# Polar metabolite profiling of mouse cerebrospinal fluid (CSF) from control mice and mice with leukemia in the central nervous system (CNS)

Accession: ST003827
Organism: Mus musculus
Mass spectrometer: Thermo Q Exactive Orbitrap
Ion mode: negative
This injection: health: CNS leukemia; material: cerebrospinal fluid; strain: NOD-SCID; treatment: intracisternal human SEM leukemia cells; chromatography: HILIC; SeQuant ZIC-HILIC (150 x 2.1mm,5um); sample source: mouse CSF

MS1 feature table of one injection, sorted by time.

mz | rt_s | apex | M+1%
276.988 | 817 | 5.1e5 | -
210.992 | 817 | 1.0e6 | -
405.080 | 817 | 7.9e5 | 18
215.997 | 819 | 7.4e5 | -
257.982 | 820 | 2.3e6 | -
364.992 | 820 | 1.7e6 | 15
259.985 | 820 | 8.9e5 | -
127.004 | 820 | 5.0e6 | -
137.036 | 820 | 4.9e5 | -
431.048 | 820 | 4.9e5 | -
173.104 | 822 | 4.2e6 | -
183.113 | 822 | 3.2e6 | -
320.063 | 822 | 1.5e6 | -
131.083 | 822 | 6.7e5 | -
257.030 | 822 | 5.9e5 | -
302.052 | 822 | 5.6e5 | 6
163.113 | 822 | 5.1e5 | -
287.005 | 827 | 1.4e6 | 18
209.009 | 827 | 8.4e5 | -
364.992 | 829 | 5.5e6 | 16
169.992 | 829 | 4.2e6 | -
259.985 | 829 | 3.2e6 | -
152.989 | 829 | 2.5e6 | 17
350.976 | 829 | 2.2e6 | -
362.994 | 829 | 1.9e6 | 16
426.938 | 829 | 1.7e6 | 14
207.015 | 829 | 1.6e6 | -
276.988 | 829 | 1.5e6 | -
275.013 | 829 | 1.4e6 | 13
335.043 | 829 | 1.2e6 | -
140.983 | 829 | 9.4e5 | -
351.038 | 829 | 8.3e5 | -
110.991 | 829 | 8.0e5 | -
379.033 | 829 | 5.9e5 | -
363.038 | 829 | 5.2e5 | -
419.048 | 830 | 9.4e5 | -
165.019 | 830 | 6.2e5 | -
313.004 | 832 | 9.6e5 | -
317.016 | 832 | 8.1e5 | -
335.063 | 832 | 7.3e5 | -
157.014 | 833 | 8.1e5 | -
225.004 | 833 | 6.4e5 | -
437.058 | 835 | 5.0e5 | 17
334.042 | 835 | 5.6e5 | -
306.986 | 838 | 4.0e6 | 16
364.992 | 838 | 1.3e6 | 13
257.982 | 838 | 1.2e6 | -
426.938 | 838 | 9.6e5 | 17
283.010 | 840 | 6.0e5 | -
308.982 | 840 | 5.0e5 | -
255.015 | 841 | 9.1e5 | -
218.031 | 841 | 9.0e5 | -
359.026 | 843 | 1.1e6 | -
308.026 | 843 | 6.4e5 | -
213.982 | 848 | 2.8e6 | -
257.982 | 851 | 6.0e5 | -
343.031 | 853 | 9.6e5 | -
273.025 | 856 | 1.5e6 | 12
259.010 | 856 | 9.7e5 | -
91.040 | 858 | 3.5e6 | -
228.999 | 858 | 6.1e5 | -
360.058 | 859 | 1.3e6 | -
370.042 | 861 | 6.6e5 | -
173.009 | 863 | 1.8e6 | -
347.026 | 864 | 5.5e6 | 13
285.026 | 864 | 5.3e5 | 15
197.009 | 867 | 6.5e5 | -
414.015 | 870 | 5.2e5 | 20
389.037 | 871 | 5.3e5 | -
319.031 | 873 | 2.6e6 | 14
196.976 | 874 | 2.7e6 | -
289.020 | 874 | 1.0e6 | -
227.020 | 877 | 3.0e6 | -
271.010 | 879 | 1.5e6 | -
287.005 | 879 | 8.3e5 | -
116.929 | 879 | 7.5e5 | -
194.906 | 880 | 2.3e6 | -
257.982 | 885 | 9.2e5 | -
508.910 | 885 | 6.4e5 | 13
299.005 | 887 | 1.5e6 | -
114.933 | 887 | 5.8e5 | -
562.973 | 887 | 5.4e5 | 27
149.009 | 889 | 7.2e5 | -
123.999 | 897 | 3.7e6 | -
228.999 | 898 | 7.7e5 | -
272.883 | 898 | 7.7e5 | -
129.019 | 905 | 5.6e6 | -
88.004 | 905 | 1.5e6 | -
100.040 | 905 | 9.8e5 | -
313.020 | 906 | 5.9e5 | -
381.988 | 913 | 1.9e6 | 15
335.026 | 913 | 1.5e6 | -
419.048 | 914 | 5.0e5 | -
321.001 | 919 | 1.1e6 | -
254.982 | 921 | 1.2e6 | 7
213.999 | 921 | 8.6e5 | -
304.998 | 922 | 4.8e5 | 16
88.004 | 926 | 1.5e6 | -
378.989 | 932 | 1.8e6 | -
129.019 | 934 | 4.9e6 | -
412.955 | 935 | 1.4e6 | -
411.964 | 936 | 2.8e6 | -
91.040 | 937 | 2.6e6 | -
411.999 | 938 | 8.9e5 | 17
381.971 | 944 | 9.3e5 | -
444.948 | 945 | 2.9e6 | -
96.970 | 945 | 2.4e6 | -
245.954 | 945 | 7.2e5 | -
145.014 | 950 | 5.0e6 | -
184.992 | 953 | 2.9e6 | 8
231.992 | 955 | 1.3e6 | -
242.978 | 955 | 8.2e5 | -
123.999 | 960 | 3.4e6 | -
123.999 | 965 | 3.3e6 | -
96.970 | 965 | 2.5e6 | -
117.019 | 965 | 2.0e6 | -
214.984 | 965 | 8.4e5 | -
129.019 | 968 | 4.3e6 | -
91.040 | 968 | 2.8e6 | -
99.009 | 968 | 1.8e6 | -
241.036 | 971 | 5.4e5 | -
138.020 | 979 | 1.2e6 | -
123.999 | 981 | 3.3e6 | -
128.035 | 983 | 3.6e6 | -
136.033 | 986 | 1.3e6 | -
166.054 | 989 | 5.8e5 | -
118.999 | 991 | 6.5e5 | -
117.019 | 992 | 2.0e6 | 7
99.009 | 992 | 1.7e6 | -
122.025 | 994 | 5.0e5 | -
231.975 | 997 | 1.2e6 | -
100.986 | 997 | 7.4e5 | -
94.993 | 999 | 5.1e5 | -
145.014 | 1005 | 4.7e6 | -
172.958 | 1007 | 1.3e6 | -
251.016 | 1007 | 5.0e5 | -
89.024 | 1010 | 3.5e6 | -
99.009 | 1010 | 1.5e6 | -
144.976 | 1013 | 7.2e5 | -
127.004 | 1013 | 6.9e5 | -
144.976 | 1018 | 4.0e6 | -
219.969 | 1022 | 1.7e6 | -
96.970 | 1022 | 1.6e6 | -
162.953 | 1023 | 1.1e6 | -
140.934 | 1023 | 7.3e5 | -
259.961 | 1023 | 6.5e5 | -
248.895 | 1023 | 5.5e5 | -
288.888 | 1024 | 5.9e5 | -
286.891 | 1025 | 1.9e6 | -
80.965 | 1025 | 9.9e5 | -
96.988 | 1026 | 3.9e6 | -
180.926 | 1026 | 2.5e6 | -
246.898 | 1026 | 1.9e6 | -
220.919 | 1026 | 7.1e5 | -
157.012 | 1026 | 6.5e5 | -
100.002 | 1026 | 6.1e5 | -
354.860 | 1026 | 5.0e5 | -
164.964 | 1028 | 2.0e6 | -
162.966 | 1028 | 1.1e6 | -
185.976 | 1028 | 6.4e5 | -
352.863 | 1029 | 1.7e6 | -
560.318 | 1029 | 1.4e6 | -
458.827 | 1029 | 9.0e5 | -
362.892 | 1031 | 2.7e6 | -
336.901 | 1031 | 2.6e6 | -
189.943 | 1031 | 1.6e6 | -
468.856 | 1031 | 1.6e6 | -
392.855 | 1031 | 1.4e6 | -
150.963 | 1031 | 1.3e6 | -
825.231 | 1031 | 1.3e6 | -
182.923 | 1031 | 8.1e5 | -
74.962 | 1031 | 6.9e5 | -
343.897 | 1031 | 6.1e5 | -
498.820 | 1031 | 5.1e5 | -
348.388 | 1033 | 4.3e6 | -
256.927 | 1033 | 3.5e6 | -
296.920 | 1033 | 3.1e6 | -
269.928 | 1033 | 1.7e6 | -
400.841 | 1033 | 1.1e6 | -
334.876 | 1033 | 1.0e6 | -
84.991 | 1033 | 8.6e5 | -
586.819 | 1033 | 7.4e5 | -
792.746 | 1033 | 6.3e5 | -
268.910 | 1033 | 5.5e5 | -
205.966 | 1034 | 1.4e6 | -
162.967 | 1034 | 1.3e6 | -
707.774 | 1034 | 1.2e6 | -
666.784 | 1034 | 1.1e6 | -
696.778 | 1034 | 1.0e6 | -
277.925 | 1034 | 1.0e6 | -
898.210 | 1034 | 9.9e5 | -
909.714 | 1034 | 5.5e5 | -
453.851 | 1035 | 4.2e6 | -
908.712 | 1036 | 4.8e6 | -
484.851 | 1036 | 4.6e6 | -
877.713 | 1036 | 3.7e6 | -
864.723 | 1036 | 3.1e6 | -
402.885 | 1036 | 2.4e6 | -
526.829 | 1036 | 2.4e6 | -
845.229 | 1036 | 1.3e6 | -
